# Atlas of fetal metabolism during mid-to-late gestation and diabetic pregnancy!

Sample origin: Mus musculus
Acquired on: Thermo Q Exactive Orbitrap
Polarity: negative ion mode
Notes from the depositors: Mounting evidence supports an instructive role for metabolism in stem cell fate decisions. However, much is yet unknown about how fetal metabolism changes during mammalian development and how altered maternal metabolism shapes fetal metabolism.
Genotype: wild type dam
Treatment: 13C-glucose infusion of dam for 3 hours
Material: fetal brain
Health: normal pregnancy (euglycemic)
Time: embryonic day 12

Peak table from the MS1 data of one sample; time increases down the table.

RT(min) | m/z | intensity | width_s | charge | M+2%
7.42 | 164.9945 | 2.3e4 | 16 | - | -
7.48 | 279.0756 | 2.1e5 | 26 | - | -
7.48 | 113.0339 | 2.0e5 | 26 | - | -
7.48 | 149.0736 | 1.1e5 | 26 | - | -
7.48 | 121.0391 | 1.1e5 | 29 | - | -
7.48 | 145.0546 | 9.6e4 | 19 | - | -
7.48 | 195.0807 | 7.8e4 | 22 | - | -
7.48 | 399.0931 | 6.9e4 | 22 | - | -
7.48 | 145.0557 | 6.6e4 | 13 | - | -
7.48 | 256.0596 | 6.4e4 | 19 | - | -
7.48 | 771.1180 | 4.6e4 | 13 | - | -
7.48 | 291.1296 | 4.0e4 | 13 | - | -
7.48 | 401.9445 | 3.9e4 | 16 | - | -
7.48 | 808.1673 | 3.8e4 | 16 | - | -
7.48 | 436.1107 | 3.8e4 | 25 | - | -
7.48 | 446.1431 | 3.8e4 | 13 | - | -
7.48 | 652.0993 | 3.7e4 | 22 | - | -
7.48 | 273.0854 | 3.6e4 | 13 | - | -
7.48 | 367.0498 | 3.4e4 | 19 | - | -
7.48 | 277.1140 | 2.9e4 | 13 | - | -
7.48 | 139.0053 | 2.9e4 | 25 | - | -
7.48 | 401.0850 | 2.9e4 | 19 | - | -
7.48 | 383.0984 | 2.5e4 | 13 | - | -
7.48 | 99.0435 | 2.4e4 | 22 | - | -
7.48 | 254.2477 | 2.1e4 | 26 | - | -
7.53 | 431.0889 | 1.3e5 | 16 | - | -
7.53 | 292.0572 | 1.2e5 | 16 | - | -
7.53 | 365.1335 | 9.1e4 | 19 | - | -
7.53 | 196.0271 | 8.4e4 | 25 | - | -
7.53 | 255.0077 | 6.6e4 | 16 | - | -
7.53 | 307.0788 | 6.5e4 | 41 | - | -
7.53 | 527.0856 | 5.0e4 | 16 | - | -
7.53 | 376.0040 | 4.5e4 | 23 | - | -
7.53 | 313.1177 | 4.2e4 | 13 | - | -
7.53 | 412.0297 | 3.5e4 | 19 | - | -
7.53 | 533.1025 | 2.3e4 | 16 | - | -
7.58 | 471.1024 | 1.9e5 | 22 | 1 | -
7.58 | 377.0001 | 1.7e5 | 19 | - | -
7.58 | 321.1287 | 9.5e4 | 25 | - | -
7.58 | 276.0711 | 8.1e4 | 25 | - | -
7.58 | 188.1024 | 7.7e4 | 22 | - | -
7.58 | 295.0922 | 4.9e4 | 22 | - | -
7.58 | 432.1270 | 4.7e4 | 13 | - | -
7.58 | 122.0312 | 4.3e4 | 47 | - | -
7.58 | 313.0699 | 3.3e4 | 13 | - | -
7.58 | 279.0536 | 3.1e4 | 22 | - | -
7.58 | 375.9481 | 2.5e4 | 16 | - | -
7.58 | 184.9529 | 2.4e4 | 13 | - | -
7.58 | 189.0390 | 2.4e4 | 63 | - | -
7.58 | 202.1180 | 2.2e4 | 13 | - | -
7.64 | 293.0413 | 1.9e5 | 12 | - | -
7.64 | 271.0595 | 1.8e5 | 12 | - | -
7.64 | 286.0589 | 1.8e5 | 25 | 1 | 21
7.64 | 119.0333 | 1.6e5 | 75 | - | -
7.64 | 292.0662 | 1.3e5 | 28 | 1 | -
7.64 | 292.0789 | 1.2e5 | 25 | - | -
7.64 | 144.0047 | 1.1e5 | 50 | - | -
7.64 | 182.9542 | 9.6e4 | 47 | - | -
7.64 | 339.0614 | 8.6e4 | 12 | - | -
7.64 | 193.0339 | 7.7e4 | 31 | - | -
7.64 | 273.0661 | 7.3e4 | 12 | - | -
7.64 | 272.0628 | 6.3e4 | 12 | - | -
7.64 | 324.0920 | 5.9e4 | 22 | - | -
7.64 | 209.0110 | 5.7e4 | 22 | - | -
7.64 | 291.0768 | 5.2e4 | 15 | - | -
7.64 | 152.5330 | 3.3e4 | 34 | - | -
7.64 | 184.9510 | 3.3e4 | 22 | - | -
7.64 | 331.0704 | 3.2e4 | 22 | - | -
7.64 | 94.9890 | 2.8e4 | 347 | - | -
7.64 | 302.0536 | 2.6e4 | 18 | - | -
7.69 | 104.0610 | 2.1e5 | 9 | - | -
7.69 | 264.1078 | 1.7e5 | 22 | - | -
7.69 | 307.1133 | 1.6e5 | 25 | - | -
7.69 | 444.1700 | 1.5e5 | 25 | 1 | -
7.69 | 182.9347 | 1.2e5 | 66 | - | -
7.69 | 315.0793 | 1.1e5 | 25 | - | -
7.69 | 146.0193 | 1.0e5 | 12 | - | -
7.69 | 317.0860 | 9.8e4 | 18 | - | -
7.69 | 263.0080 | 9.8e4 | 22 | - | -
7.69 | 103.9973 | 9.7e4 | 428 | - | -
7.69 | 313.1269 | 8.3e4 | 12 | - | -
7.69 | 316.0826 | 7.8e4 | 25 | - | -
7.69 | 217.0815 | 7.5e4 | 47 | - | -
7.69 | 328.1264 | 6.9e4 | 12 | - | -
7.69 | 301.1137 | 6.0e4 | 19 | - | -
7.69 | 357.1319 | 5.4e4 | 28 | - | -
7.69 | 302.0978 | 5.1e4 | 22 | - | -
7.69 | 335.1081 | 4.5e4 | 31 | - | -
7.69 | 144.0651 | 4.3e4 | 28 | - | -
7.69 | 325.1823 | 2.6e4 | 28 | - | -
7.69 | 303.1205 | 2.5e4 | 15 | - | -
7.69 | 268.0119 | 2.5e4 | 72 | - | -
7.69 | 289.0688 | 2.4e4 | 15 | - | -
7.74 | 148.0304 | 2.1e5 | 25 | - | -
7.74 | 146.0351 | 1.4e5 | 25 | - | -
7.74 | 96.9561 | 1.2e5 | 25 | - | -
7.74 | 145.0490 | 1.1e5 | 44 | - | -
7.74 | 361.1000 | 1.0e5 | 18 | 1 | -
7.74 | 146.0674 | 1.0e5 | 22 | - | -
7.74 | 296.1073 | 7.0e4 | 22 | - | -
